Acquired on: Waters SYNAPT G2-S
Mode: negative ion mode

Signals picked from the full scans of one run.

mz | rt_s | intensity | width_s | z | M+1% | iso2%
301.082 | 430 | 5.6e2 | 9 | - | - | -
395.137 | 430 | 4.7e2 | 8 | - | - | -
337.163 | 430 | 3.6e2 | 7 | - | - | -
381.026 | 430 | 3.3e2 | 17 | - | - | -
263.093 | 430 | 3.1e2 | 5 | - | - | -
291.038 | 430 | 2.4e2 | 8 | - | - | -
334.011 | 430 | 2.2e2 | 8 | - | - | -
427.070 | 431 | 3.2e3 | 7 | 1 | 21 | -
225.149 | 431 | 2.4e3 | 6 | - | - | -
315.181 | 431 | 1.1e3 | 3 | - | - | -
364.997 | 431 | 1.0e3 | 8 | - | - | -
365.197 | 431 | 7.0e2 | 6 | - | - | -
351.055 | 431 | 6.2e2 | 8 | - | - | -
370.169 | 431 | 5.0e2 | 7 | - | - | -
619.313 | 431 | 4.1e2 | 7 | - | - | -
323.150 | 431 | 2.9e2 | 17 | - | - | -
195.047 | 431 | 2.3e2 | 6 | - | - | -
295.155 | 432 | 1.7e3 | 4 | 1 | 24 | -
238.144 | 432 | 1.4e3 | 6 | - | - | -
342.138 | 432 | 1.1e3 | 22 | 1 | 26 | -
425.183 | 432 | 1.1e3 | 6 | - | - | -
234.097 | 432 | 6.5e2 | 9 | - | - | -
397.059 | 432 | 5.7e2 | 9 | - | - | -
361.130 | 432 | 4.0e2 | 7 | - | - | -
258.037 | 432 | 3.1e2 | 11 | - | - | -
415.232 | 432 | 2.8e2 | 8 | - | - | -
977.435 | 432 | 2.4e2 | 11 | - | - | -
162.023 | 432 | 2.3e2 | 9 | - | - | -
275.005 | 433 | 3.0e3 | 10 | 1 | 12 | 14
361.002 | 433 | 1.9e3 | 6 | 1 | 17 | -
289.020 | 433 | 1.8e3 | 7 | 1 | 18 | -
232.976 | 433 | 1.0e3 | 68 | - | - | -
461.256 | 433 | 6.7e2 | 6 | - | - | -
281.045 | 433 | 4.9e2 | 7 | - | - | -
957.466 | 433 | 3.6e2 | 31 | - | - | -
666.317 | 433 | 2.8e2 | 6 | - | - | -
527.029 | 433 | 2.6e2 | 17 | - | - | -
283.061 | 434 | 4.0e3 | 12 | 1 | 20 | -
277.020 | 434 | 1.8e3 | 8 | 1 | 25 | 9
333.191 | 434 | 1.6e3 | 6 | - | - | -
344.153 | 434 | 9.5e2 | 41 | - | - | -
349.040 | 434 | 8.3e2 | 6 | 1 | 19 | -
174.956 | 434 | 7.1e2 | 45 | - | - | -
547.017 | 434 | 5.9e2 | 43 | - | - | -
439.160 | 434 | 3.9e2 | 13 | - | - | -
575.085 | 434 | 3.5e2 | 43 | - | - | -
471.588 | 434 | 2.7e2 | 8 | - | - | -
239.034 | 434 | 2.1e2 | 7 | - | - | -
195.139 | 435 | 2.3e3 | 4 | - | - | -
553.102 | 435 | 1.9e3 | 22 | - | - | -
958.511 | 435 | 1.5e3 | 3 | - | - | -
515.074 | 435 | 3.7e2 | 23 | - | - | -
348.186 | 435 | 3.2e2 | 7 | - | - | -
555.109 | 435 | 2.6e2 | 20 | - | - | -
361.149 | 435 | 2.6e2 | 7 | - | - | -
328.122 | 436 | 1.4e3 | 7 | - | - | -
228.160 | 436 | 1.3e3 | 6 | - | - | -
268.037 | 436 | 7.0e2 | 11 | - | - | -
231.033 | 436 | 6.9e2 | 10 | - | - | -
240.160 | 436 | 6.9e2 | 7 | - | - | -
582.273 | 436 | 5.1e2 | 8 | - | - | -
323.154 | 437 | 3.1e2 | 8 | - | - | -
314.106 | 437 | 3.0e2 | 8 | - | - | -
223.041 | 437 | 2.7e2 | 9 | - | - | -
252.160 | 438 | 1.4e3 | 6 | - | - | -
369.193 | 438 | 6.4e2 | 9 | - | - | -
259.995 | 438 | 4.9e2 | 11 | - | - | -
395.202 | 438 | 3.7e2 | 12 | - | - | -
602.190 | 438 | 3.5e2 | 10 | - | - | -
257.012 | 438 | 2.9e2 | 15 | - | - | -
289.996 | 438 | 2.8e2 | 7 | - | - | -
254.958 | 438 | 2.4e2 | 20 | - | - | -
252.043 | 439 | 1.7e3 | 7 | - | - | -
253.144 | 439 | 1.1e3 | 14 | - | - | -
514.074 | 439 | 6.5e2 | 30 | - | - | -
356.155 | 439 | 5.7e2 | 5 | - | - | -
554.105 | 439 | 5.3e2 | 17 | - | - | -
280.975 | 439 | 5.1e2 | 9 | - | - | -
195.043 | 439 | 3.9e2 | 11 | - | - | -
367.013 | 439 | 3.0e2 | 8 | - | - | -
471.086 | 439 | 2.8e2 | 36 | - | - | -
499.721 | 439 | 2.2e2 | 15 | - | - | -
254.996 | 441 | 7.8e2 | 9 | - | - | -
393.028 | 441 | 6.9e2 | 10 | - | - | -
953.430 | 441 | 5.7e2 | 17 | - | - | -
411.978 | 441 | 5.4e2 | 59 | - | - | -
273.076 | 441 | 3.7e2 | 11 | - | - | -
407.173 | 441 | 3.7e2 | 7 | - | - | -
175.040 | 441 | 3.1e2 | 8 | - | - | -
369.189 | 441 | 3.1e2 | 11 | - | - | -
182.999 | 441 | 2.8e2 | 9 | - | - | -
496.274 | 442 | 1.6e3 | 7 | 1 | 26 | -
377.033 | 442 | 1.3e3 | 8 | 1 | 20 | -
288.000 | 442 | 1.2e3 | 9 | - | - | -
413.218 | 442 | 5.4e2 | 3 | - | - | -
953.441 | 442 | 5.3e2 | 17 | - | - | -
297.077 | 442 | 3.5e2 | 7 | - | - | -
223.039 | 442 | 3.3e2 | 6 | - | - | -
265.108 | 442 | 2.5e2 | 28 | - | - | -
227.128 | 443 | 1.5e3 | 3 | - | - | -
264.123 | 443 | 1.4e3 | 4 | - | - | -
393.155 | 443 | 8.3e2 | 4 | - | - | -
533.233 | 443 | 6.3e2 | 6 | - | - | -
251.096 | 443 | 4.7e2 | 10 | - | - | -
353.197 | 443 | 4.7e2 | 4 | - | - | -
195.069 | 443 | 4.5e2 | 10 | - | - | -
322.115 | 443 | 3.5e2 | 7 | - | - | -
309.133 | 444 | 1.6e3 | 7 | 1 | 21 | -
353.123 | 444 | 1.2e3 | 9 | - | - | -
313.061 | 444 | 4.8e2 | 5 | - | - | -
314.052 | 444 | 4.5e2 | 7 | - | - | -
383.025 | 444 | 3.9e2 | 7 | - | - | -
555.045 | 444 | 3.7e2 | 26 | - | - | -
541.035 | 444 | 3.7e2 | 6 | - | - | -
573.129 | 444 | 2.2e2 | 47 | - | - | -
380.974 | 445 | 2.1e3 | 7 | 1 | 12 | 12
447.238 | 445 | 1.4e3 | 5 | 1 | 21 | -
193.087 | 445 | 9.5e2 | 8 | - | - | -
353.033 | 445 | 5.8e2 | 6 | - | - | -
470.187 | 445 | 4.4e2 | 7 | - | - | -
191.019 | 445 | 2.5e2 | 21 | - | - | -
1113.548 | 446 | 1.5e3 | 4 | 1 | 43 | -
1067.547 | 446 | 1.5e3 | 4 | 1 | 45 | 31
350.006 | 446 | 4.2e2 | 23 | - | - | -
295.119 | 446 | 3.0e2 | 6 | - | - | -
376.997 | 446 | 2.8e2 | 8 | - | - | -
302.142 | 446 | 2.5e2 | 14 | - | - | -
364.997 | 447 | 1.7e3 | 10 | 1 | 23 | -
285.040 | 447 | 1.1e3 | 11 | - | - | -
956.462 | 447 | 4.8e2 | 4 | - | - | -
368.155 | 447 | 3.1e2 | 8 | - | - | -
379.178 | 447 | 2.6e2 | 8 | - | - | -
251.091 | 447 | 2.3e2 | 9 | - | - | -
379.212 | 447 | 2.3e2 | 10 | - | - | -
527.032 | 447 | 2.2e2 | 16 | - | - | -
407.007 | 448 | 3.9e3 | 9 | 1 | 20 | 7
525.035 | 448 | 3.2e3 | 52 | - | - | -
319.118 | 448 | 5.7e2 | 7 | - | - | -
954.442 | 448 | 3.5e2 | 48 | - | - | -
348.184 | 448 | 3.2e2 | 5 | - | - | -
395.199 | 448 | 3.1e2 | 8 | - | - | -
481.175 | 448 | 2.6e2 | 9 | - | - | -
309.136 | 449 | 5.8e2 | 5 | - | - | -
499.175 | 449 | 3.8e2 | 45 | - | - | -
327.051 | 449 | 2.8e2 | 12 | - | - | -
277.144 | 450 | 1.2e3 | 5 | - | - | -
349.038 | 450 | 8.9e2 | 9 | 1 | 32 | -
525.246 | 450 | 8.2e2 | 7 | 1 | 39 | -
361.165 | 450 | 7.1e2 | 13 | - | - | -
395.207 | 450 | 6.2e2 | 13 | - | - | -
1037.532 | 450 | 3.9e2 | 8 | - | - | -
1083.531 | 450 | 3.7e2 | 4 | - | - | -
233.118 | 450 | 3.7e2 | 9 | - | - | -
357.143 | 450 | 2.5e2 | 5 | - | - | -
793.361 | 450 | 2.2e2 | 8 | - | - | -
207.069 | 452 | 2.3e3 | 9 | 1 | 17 | -
284.032 | 452 | 2.0e3 | 10 | - | - | -
290.143 | 452 | 1.0e3 | 10 | - | - | -
588.209 | 452 | 3.2e2 | 17 | - | - | -
267.029 | 452 | 3.0e2 | 7 | - | - | -
367.174 | 452 | 2.9e2 | 8 | - | - | -
409.187 | 452 | 2.5e2 | 16 | - | - | -
513.071 | 453 | 2.5e3 | 109 | - | - | -
400.995 | 453 | 4.9e2 | 11 | - | - | -
527.037 | 453 | 4.2e2 | 23 | - | - | -
392.994 | 453 | 3.9e2 | 3 | - | - | -
403.186 | 453 | 3.4e2 | 5 | - | - | -
311.222 | 454 | 1.4e3 | 4 | - | - | -
183.102 | 454 | 9.4e2 | 8 | - | - | -
329.105 | 454 | 7.4e2 | 7 | - | - | -
277.107 | 454 | 5.4e2 | 4 | - | - | -
602.187 | 454 | 2.1e2 | 8 | - | - | -
214.965 | 455 | 6.2e2 | 44 | - | - | -
335.186 | 455 | 5.2e2 | 8 | - | - | -
275.092 | 455 | 2.5e2 | 10 | - | - | -
193.089 | 456 | 7.5e2 | 11 | - | - | -
270.051 | 456 | 4.6e2 | 9 | - | - | -
403.174 | 456 | 4.0e2 | 8 | - | - | -
400.085 | 456 | 2.3e2 | 8 | - | - | -
349.165 | 457 | 1.7e3 | 25 | 1 | 22 | -
393.194 | 457 | 4.9e2 | 13 | - | - | -
309.171 | 457 | 4.5e2 | 9 | - | - | -
313.110 | 457 | 4.4e2 | 9 | - | - | -
954.434 | 457 | 3.5e2 | 6 | - | - | -
314.108 | 457 | 2.4e2 | 15 | - | - | -
359.062 | 458 | 8.7e2 | 8 | 1 | 33 | -
499.217 | 458 | 4.4e2 | 13 | 2 | 39 | -
535.054 | 459 | 5.2e2 | 30 | - | - | -
358.132 | 459 | 4.7e2 | 9 | - | - | -
259.995 | 459 | 3.3e2 | 26 | - | - | -
367.176 | 459 | 2.4e2 | 9 | - | - | -
548.019 | 459 | 2.3e2 | 17 | - | - | -
309.101 | 460 | 1.5e3 | 11 | - | - | -
365.197 | 460 | 9.6e2 | 6 | - | - | -
526.038 | 460 | 8.6e2 | 50 | - | - | -
309.205 | 460 | 3.4e2 | 11 | - | - | -
311.150 | 461 | 3.5e2 | 6 | - | - | -
254.958 | 461 | 3.3e2 | 35 | - | - | -
179.035 | 461 | 2.3e2 | 35 | - | - | -
535.255 | 463 | 2.1e3 | 5 | - | - | -
955.457 | 463 | 3.9e2 | 20 | - | - | -
343.050 | 463 | 2.9e2 | 12 | - | - | -
953.420 | 463 | 2.3e2 | 10 | - | - | -
351.054 | 464 | 2.3e3 | 9 | 1 | 21 | -
223.171 | 464 | 2.8e2 | 6 | - | - | -
281.138 | 464 | 2.4e2 | 11 | - | - | -
301.157 | 465 | 9.3e2 | 5 | 1 | 19 | -
275.096 | 465 | 8.0e2 | 12 | - | - | -
342.138 | 465 | 6.2e2 | 13 | - | - | -
376.996 | 465 | 2.7e2 | 6 | - | - | -
351.181 | 466 | 2.5e3 | 9 | 1 | 17 | -
422.983 | 466 | 2.8e2 | 16 | - | - | -
313.239 | 467 | 3.0e3 | 4 | 1 | 24 | -
293.139 | 467 | 1.8e3 | 14 | 1 | 21 | -
515.072 | 467 | 2.5e2 | 13 | - | - | -
474.085 | 467 | 2.4e2 | 5 | - | - | -
791.383 | 468 | 4.6e2 | 9 | 1 | 56 | -
499.179 | 468 | 3.1e2 | 25 | - | - | -
541.029 | 469 | 5.7e2 | 19 | - | - | -
293.179 | 469 | 2.3e2 | 47 | - | - | -
346.169 | 470 | 3.4e3 | 9 | 1 | 21 | 11
279.125 | 470 | 2.7e2 | 25 | - | - | -
375.181 | 471 | 3.3e2 | 6 | - | - | -
527.042 | 471 | 2.4e2 | 6 | - | - | -
283.061 | 472 | 2.8e3 | 7 | 1 | 14 | -
268.038 | 472 | 8.0e2 | 7 | - | - | -
342.141 | 472 | 3.7e2 | 9 | - | - | -
347.169 | 472 | 3.4e2 | 12 | - | - | -
323.023 | 472 | 3.4e2 | 8 | - | - | -
379.013 | 474 | 8.3e2 | 10 | 1 | 32 | -
255.103 | 474 | 3.4e2 | 7 | - | - | -
379.175 | 474 | 3.0e2 | 12 | - | - | -
311.223 | 475 | 9.2e2 | 5 | - | - | -
403.048 | 475 | 5.9e2 | 8 | - | - | -
333.008 | 475 | 5.2e2 | 15 | - | - | -
385.079 | 475 | 2.7e2 | 8 | - | - | -
351.182 | 476 | 1.5e3 | 6 | - | - | -
445.224 | 476 | 1.0e3 | 6 | - | - | -
303.126 | 476 | 8.0e2 | 13 | - | - | -
355.122 | 476 | 3.3e2 | 8 | - | - | -
279.196 | 476 | 2.5e2 | 5 | - | - | -
377.197 | 477 | 8.8e2 | 15 | 1 | 21 | -
200.986 | 477 | 7.6e2 | 14 | - | - | -
529.066 | 477 | 4.1e2 | 14 | - | - | -
296.096 | 477 | 3.7e2 | 6 | - | - | -
379.212 | 477 | 2.5e2 | 14 | - | - | -
325.183 | 477 | 2.2e2 | 13 | - | - | -
335.187 | 478 | 2.0e3 | 5 | - | - | -
351.019 | 478 | 8.0e2 | 10 | - | - | -
305.142 | 478 | 5.0e2 | 11 | - | - | -
361.079 | 479 | 1.2e3 | 9 | - | - | -
541.036 | 479 | 4.1e2 | 13 | - | - | -
259.065 | 479 | 3.8e2 | 10 | - | - | -
527.036 | 479 | 3.5e2 | 11 | - | - | -
631.386 | 481 | 1.6e3 | 4 | 1 | 34 | -
499.215 | 481 | 3.5e2 | 19 | - | - | -
313.239 | 482 | 8.0e2 | 8 | - | - | -
895.396 | 482 | 2.4e2 | 10 | - | - | -
117.928 | 482 | 2.3e2 | 25 | - | - | -
445.224 | 483 | 2.1e3 | 5 | - | - | -
315.255 | 483 | 1.0e3 | 5 | - | - | -
702.286 | 483 | 3.5e2 | 6 | - | - | -
350.034 | 483 | 3.4e2 | 10 | - | - | -
954.444 | 483 | 3.4e2 | 25 | - | - | -
791.386 | 485 | 4.1e2 | 21 | - | - | -
293.212 | 486 | 1.6e3 | 7 | 1 | 29 | -
275.060 | 486 | 5.5e2 | 9 | - | - | -
343.249 | 486 | 3.8e2 | 9 | - | - | -
483.274 | 486 | 2.2e2 | 25 | - | - | -
185.118 | 487 | 3.0e2 | 9 | - | - | -
309.206 | 487 | 2.3e2 | 5 | - | - | -
499.220 | 488 | 3.7e2 | 42 | - | - | -
315.254 | 489 | 2.5e3 | 3 | - | - | -
237.113 | 489 | 1.1e3 | 12 | - | - | -
377.161 | 489 | 6.7e2 | 3 | - | - | -
638.329 | 490 | 6.2e2 | 4 | - | - | -
443.211 | 490 | 3.8e2 | 7 | - | - | -
333.008 | 490 | 3.1e2 | 18 | - | - | -
209.085 | 491 | 2.1e3 | 14 | 1 | 11 | -
702.280 | 491 | 9.5e2 | 17 | 1 | 54 | 20
953.440 | 491 | 6.5e2 | 52 | - | - | -
476.278 | 492 | 1.7e3 | 3 | - | - | -
334.174 | 492 | 3.9e2 | 16 | - | - | -
393.190 | 492 | 3.2e2 | 9 | - | - | -
499.172 | 492 | 2.6e2 | 14 | - | - | -
351.181 | 493 | 1.8e3 | 7 | 1 | 19 | -
271.228 | 493 | 6.9e2 | 5 | 1 | 25 | -
394.168 | 493 | 3.4e2 | 12 | - | - | -
387.094 | 494 | 7.0e2 | 9 | 1 | 30 | -
265.144 | 494 | 2.5e2 | 13 | - | - | -
333.170 | 496 | 1.7e3 | 15 | - | - | -
365.197 | 496 | 7.9e2 | 11 | 1 | 24 | -
390.142 | 496 | 7.1e2 | 10 | - | - | -
345.133 | 496 | 3.1e2 | 5 | - | - | -
446.078 | 496 | 2.4e2 | 16 | - | - | -
794.406 | 497 | 4.2e2 | 23 | - | - | -
364.183 | 497 | 3.3e2 | 16 | - | - | -
307.155 | 498 | 1.2e3 | 9 | 1 | 20 | -
391.176 | 498 | 8.7e2 | 9 | - | - | -
304.158 | 498 | 2.6e2 | 21 | - | - | -
279.232 | 499 | 1.4e3 | 7 | - | - | -
304.160 | 499 | 2.3e2 | 13 | - | - | -
249.113 | 500 | 9.1e2 | 9 | - | - | -
498.290 | 500 | 8.1e2 | 15 | - | - | -
112.985 | 500 | 4.2e2 | 5 | - | - | -
711.295 | 500 | 2.3e2 | 5 | - | - | -
555.046 | 501 | 4.3e2 | 8 | - | - | -
140.939 | 501 | 2.5e2 | 12 | - | - | -
547.022 | 501 | 2.5e2 | 7 | - | - | -
444.079 | 502 | 1.2e3 | 9 | 1 | 24 | -
412.141 | 502 | 1.1e3 | 11 | 1 | 28 | -
483.270 | 502 | 2.8e2 | 9 | - | - | -
689.315 | 502 | 2.4e2 | 9 | - | - | -
295.228 | 503 | 4.2e3 | 4 | 1 | 22 | -
363.215 | 503 | 3.8e2 | 7 | - | - | -
793.401 | 504 | 9.9e2 | 32 | - | - | -
422.328 | 504 | 8.2e2 | 5 | - | - | -
269.212 | 504 | 4.4e2 | 19 | - | - | -
293.178 | 504 | 3.6e2 | 12 | - | - | -
499.294 | 505 | 3.2e2 | 15 | - | - | -
309.175 | 505 | 2.3e2 | 15 | - | - | -
550.348 | 508 | 2.4e2 | 5 | - | - | -
367.213 | 509 | 7.7e2 | 33 | 1 | 35 | -
595.290 | 510 | 3.4e3 | 25 | 1 | 36 | -
293.211 | 510 | 1.5e3 | 5 | 1 | 19 | -
285.243 | 510 | 3.5e2 | 3 | - | - | -
363.181 | 511 | 1.8e3 | 29 | 1 | 27 | -
365.197 | 511 | 5.4e2 | 8 | - | - | -
216.853 | 511 | 2.8e2 | 32 | - | - | -
777.375 | 511 | 2.7e2 | 10 | - | - | -
670.410 | 512 | 8.2e2 | 4 | - | - | -
794.404 | 513 | 4.8e2 | 31 | - | - | -
117.928 | 513 | 2.9e2 | 5 | - | - | -
373.166 | 514 | 1.4e3 | 11 | 1 | 24 | -
297.243 | 514 | 1.1e3 | 4 | 1 | 28 | -
371.244 | 514 | 8.9e2 | 4 | - | - | -
263.129 | 514 | 6.1e2 | 8 | - | - | -
255.232 | 515 | 1.1e3 | 4 | - | - | -
112.985 | 515 | 7.6e2 | 6 | - | - | -
342.138 | 518 | 6.5e2 | 15 | 1 | 23 | -
791.387 | 519 | 6.9e2 | 50 | - | - | -
447.135 | 519 | 2.7e2 | 10 | - | - | -
252.132 | 519 | 2.7e2 | 18 | - | - | -
337.040 | 520 | 2.5e2 | 13 | - | - | -
663.276 | 521 | 2.6e2 | 18 | - | - | -
269.212 | 522 | 4.6e2 | 5 | - | - | -
547.020 | 522 | 3.2e2 | 13 | - | - | -
597.296 | 522 | 2.5e2 | 18 | - | - | -
506.325 | 523 | 2.9e3 | 4 | 1 | 32 | -
478.293 | 523 | 2.5e3 | 3 | - | - | -
493.039 | 523 | 5.9e2 | 22 | - | - | -
194.906 | 523 | 2.5e2 | 21 | - | - | -
357.143 | 524 | 2.9e2 | 9 | - | - | -
777.375 | 524 | 2.9e2 | 9 | - | - | -
251.129 | 526 | 1.5e3 | 15 | 1 | 18 | -
377.245 | 526 | 2.5e2 | 10 | - | - | -
187.097 | 526 | 2.2e2 | 22 | - | - | -
295.228 | 527 | 2.2e3 | 6 | 1 | 22 | -
301.157 | 527 | 2.2e2 | 11 | - | - | -
792.390 | 529 | 3.2e2 | 49 | - | - | -
299.259 | 530 | 2.2e3 | 5 | - | - | -
349.001 | 530 | 3.6e2 | 16 | - | - | -
580.363 | 531 | 3.1e3 | 8 | - | - | -
793.401 | 531 | 9.6e2 | 32 | - | - | -
777.367 | 531 | 4.8e2 | 4 | 1 | 43 | -
552.367 | 533 | 2.2e3 | 3 | - | - | -
333.170 | 533 | 3.2e2 | 28 | - | - | -
301.153 | 534 | 3.6e2 | 7 | - | - | -
297.244 | 535 | 6.8e2 | 6 | - | - | -
955.454 | 536 | 4.7e2 | 14 | - | - | -
433.236 | 540 | 1.9e3 | 59 | 1 | 23 | -
571.290 | 540 | 6.3e2 | 26 | 1 | 44 | -
550.351 | 540 | 4.0e2 | 8 | - | - | -
500.227 | 540 | 2.3e2 | 8 | - | - | -
610.374 | 541 | 2.8e3 | 6 | 1 | 31 | -
325.110 | 541 | 4.1e2 | 4 | - | - | -
345.170 | 542 | 9.6e2 | 8 | 1 | 21 | -
794.411 | 542 | 4.2e2 | 7 | - | - | -
568.364 | 545 | 1.4e3 | 3 | - | - | -
297.243 | 546 | 1.3e3 | 8 | - | - | -
351.126 | 547 | 9.4e2 | 3 | - | - | -
397.168 | 547 | 2.4e2 | 6 | - | - | -
347.187 | 549 | 2.3e3 | 9 | - | - | -
453.205 | 549 | 3.1e2 | 14 | - | - | -
251.127 | 551 | 2.3e2 | 6 | - | - | -
271.228 | 552 | 4.7e2 | 6 | - | - | -
429.286 | 553 | 4.8e2 | 4 | - | - | -
348.191 | 553 | 4.2e2 | 11 | - | - | -
140.939 | 553 | 4.0e2 | 9 | - | - | -
606.390 | 553 | 3.4e2 | 3 | - | - | -
453.199 | 553 | 3.0e2 | 16 | - | - | -
826.568 | 553 | 2.8e2 | 7 | - | - | -
415.250 | 554 | 1.3e3 | 7 | - | - | -
521.266 | 554 | 3.4e2 | 6 | - | - | -
118.925 | 554 | 3.0e2 | 16 | - | - | -
359.188 | 555 | 5.0e2 | 12 | 1 | 23 | -
377.272 | 555 | 2.9e2 | 17 | 1 | 36 | -
339.127 | 557 | 8.4e2 | 6 | - | - | -
194.907 | 558 | 3.2e2 | 11 | - | - | -
595.295 | 559 | 4.9e2 | 9 | - | - | -
